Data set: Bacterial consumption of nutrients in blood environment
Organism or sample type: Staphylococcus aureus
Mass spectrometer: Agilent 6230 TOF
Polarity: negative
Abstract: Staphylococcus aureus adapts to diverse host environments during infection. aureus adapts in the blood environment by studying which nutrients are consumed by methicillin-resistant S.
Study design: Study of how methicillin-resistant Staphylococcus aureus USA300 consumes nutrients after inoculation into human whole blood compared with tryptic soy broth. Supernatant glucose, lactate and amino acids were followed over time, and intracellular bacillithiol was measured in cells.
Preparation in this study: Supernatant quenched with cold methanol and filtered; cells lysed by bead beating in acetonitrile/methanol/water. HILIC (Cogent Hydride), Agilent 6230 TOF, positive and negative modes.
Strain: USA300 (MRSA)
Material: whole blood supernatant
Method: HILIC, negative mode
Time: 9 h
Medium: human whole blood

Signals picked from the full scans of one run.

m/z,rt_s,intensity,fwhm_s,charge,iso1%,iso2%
188.997,240,6.6e3,6,-,-,-
219.051,240,6.1e3,34,-,-,-
391.184,241,1.6e4,16,-,-,-
258.915,241,1.3e4,65,-,-,-
366.159,241,1.2e4,21,-,-,-
1022.477,241,1.1e4,27,-,-,-
814.516,241,1.0e4,15,1,64,-
903.528,241,8.1e3,33,-,-,-
976.507,241,7.9e3,19,1,55,-
296.978,241,7.3e3,63,-,-,-
364.163,242,2.9e4,19,-,-,-
278.114,242,1.9e4,44,-,-,-
824.543,242,1.9e4,14,1,50,-
230.007,242,1.6e4,14,-,-,-
352.917,242,1.1e4,14,-,-,-
295.901,242,6.3e3,13,-,-,-
328.186,243,3.1e4,16,-,-,-
843.546,243,2.0e4,20,-,-,-
137.001,243,1.1e4,11,-,-,-
420.132,243,9.0e3,19,-,-,-
336.920,243,8.3e3,12,-,-,-
489.127,243,7.4e3,29,-,-,-
900.501,243,6.8e3,26,1,89,-
875.494,243,6.7e3,15,-,-,-
920.551,244,9.9e3,38,-,-,-
910.525,244,9.4e3,22,1,84,-
252.018,244,8.2e3,22,-,-,-
201.801,244,6.8e3,30,-,-,-
1020.483,244,6.3e3,16,-,-,-
193.029,244,6.3e3,19,-,-,-
183.008,244,6.2e3,7,-,-,-
936.493,245,1.3e4,17,1,50,73
876.502,245,1.2e4,35,-,-,-
280.108,245,7.7e3,36,-,-,-
914.513,245,6.9e3,34,1,61,-
405.225,245,6.6e3,9,-,-,-
994.453,245,6.4e3,12,-,-,-
884.517,246,2.2e4,17,-,-,-
844.553,246,1.7e4,43,-,-,-
382.088,246,1.3e4,8,-,-,-
